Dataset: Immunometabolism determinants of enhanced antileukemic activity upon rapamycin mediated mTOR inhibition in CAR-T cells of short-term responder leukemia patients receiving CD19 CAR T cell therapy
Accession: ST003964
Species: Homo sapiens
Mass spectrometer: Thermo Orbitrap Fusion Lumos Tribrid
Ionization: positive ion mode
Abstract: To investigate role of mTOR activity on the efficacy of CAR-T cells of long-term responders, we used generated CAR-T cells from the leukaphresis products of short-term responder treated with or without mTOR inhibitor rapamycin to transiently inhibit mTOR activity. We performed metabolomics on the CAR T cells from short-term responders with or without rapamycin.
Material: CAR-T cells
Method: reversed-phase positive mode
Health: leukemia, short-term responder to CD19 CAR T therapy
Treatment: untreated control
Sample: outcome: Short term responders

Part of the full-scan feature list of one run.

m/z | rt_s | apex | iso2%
1150.3195 | 989 | 1.4e6 | -
702.2132 | 989 | 1.0e6 | -
258.1700 | 989 | 9.8e5 | -
507.4404 | 989 | 6.3e5 | -
191.1067 | 989 | 5.9e5 | -
681.4843 | 989 | 5.6e5 | -
571.2720 | 989 | 5.3e5 | -
336.2378 | 989 | 4.8e5 | -
421.2602 | 989 | 4.8e5 | -
681.4267 | 989 | 1.2e6 | -
503.4075 | 989 | 1.1e6 | -
437.4350 | 989 | 6.6e5 | -
483.2936 | 989 | 6.4e5 | -
276.1805 | 989 | 6.2e5 | -
585.2880 | 989 | 6.1e5 | -
541.2618 | 989 | 5.9e5 | -
421.3679 | 989 | 5.2e5 | -
146.9770 | 989 | 4.9e5 | -
349.1993 | 990 | 8.1e5 | -
524.4675 | 990 | 7.6e5 | -
366.2118 | 990 | 6.3e5 | -
147.1168 | 990 | 5.6e5 | -
425.1788 | 990 | 5.0e5 | -
290.1964 | 991 | 7.0e5 | -
483.2197 | 991 | 6.8e5 | -
339.2162 | 991 | 6.6e5 | -
302.1600 | 991 | 6.6e5 | -
289.1648 | 991 | 6.5e5 | -
539.3200 | 991 | 5.3e5 | -
540.4981 | 991 | 5.2e5 | -
410.2239 | 991 | 5.0e5 | -
166.0863 | 991 | 5.0e5 | -
550.3223 | 991 | 4.6e5 | -
710.4897 | 992 | 1.1e6 | -
370.1917 | 992 | 1.1e6 | -
850.2501 | 992 | 1.0e6 | -
703.2140 | 992 | 7.0e5 | -
704.2122 | 992 | 6.6e5 | -
428.2331 | 992 | 6.4e5 | -
127.0753 | 992 | 6.0e5 | -
631.3298 | 992 | 6.0e5 | -
467.3007 | 992 | 5.9e5 | -
153.0547 | 992 | 5.8e5 | -
311.2219 | 992 | 5.1e5 | -
393.2630 | 992 | 4.6e5 | -
203.2198 | 992 | 4.4e5 | -
682.4589 | 993 | 1.6e6 | -
687.4140 | 993 | 8.5e5 | -
321.1680 | 993 | 7.5e5 | -
427.2681 | 993 | 6.5e5 | -
629.5483 | 993 | 4.9e5 | -
695.4425 | 993 | 1.5e6 | -
312.1503 | 993 | 1.0e6 | -
510.2907 | 993 | 7.4e5 | -
379.2104 | 993 | 6.0e5 | -
221.1536 | 993 | 5.4e5 | -
648.4254 | 994 | 8.7e5 | -
537.1658 | 994 | 8.5e5 | -
1220.3418 | 995 | 1.3e6 | 99
556.1722 | 995 | 8.8e5 | -
451.2305 | 995 | 8.3e5 | -
505.4613 | 995 | 7.8e5 | -
489.4664 | 995 | 7.6e5 | -
589.3188 | 995 | 7.4e5 | -
683.4623 | 995 | 7.2e5 | -
545.2569 | 995 | 6.6e5 | -
404.1971 | 995 | 5.6e5 | -
337.1257 | 995 | 5.5e5 | -
271.1904 | 995 | 5.5e5 | -
453.2095 | 995 | 1.4e6 | -
407.2043 | 995 | 1.1e6 | -
479.2620 | 995 | 8.3e5 | -
407.2423 | 995 | 8.2e5 | -
525.2671 | 995 | 8.0e5 | -
388.2017 | 995 | 7.0e5 | -
437.2534 | 995 | 6.8e5 | -
545.4545 | 995 | 6.4e5 | -
421.2606 | 995 | 5.7e5 | -
627.3344 | 995 | 5.0e5 | -
423.2362 | 996 | 1.3e6 | -
529.4594 | 996 | 9.2e5 | -
547.4335 | 996 | 6.7e5 | -
624.5925 | 996 | 6.3e5 | -
385.1620 | 996 | 5.3e5 | -
524.5035 | 996 | 1.3e6 | -
456.2285 | 996 | 7.3e5 | -
215.1277 | 996 | 6.6e5 | -
487.2514 | 996 | 5.8e5 | -
539.3202 | 996 | 5.2e5 | -
411.2742 | 996 | 4.6e5 | -
395.2043 | 997 | 1.6e6 | -
279.1204 | 997 | 1.2e6 | -
1223.3391 | 997 | 1.1e6 | -
1077.3022 | 997 | 8.6e5 | -
409.2592 | 997 | 8.0e5 | -
351.1414 | 997 | 7.9e5 | -
852.2488 | 997 | 7.7e5 | -
552.5351 | 997 | 6.8e5 | -
538.1641 | 997 | 6.6e5 | -
277.1046 | 997 | 5.1e5 | -
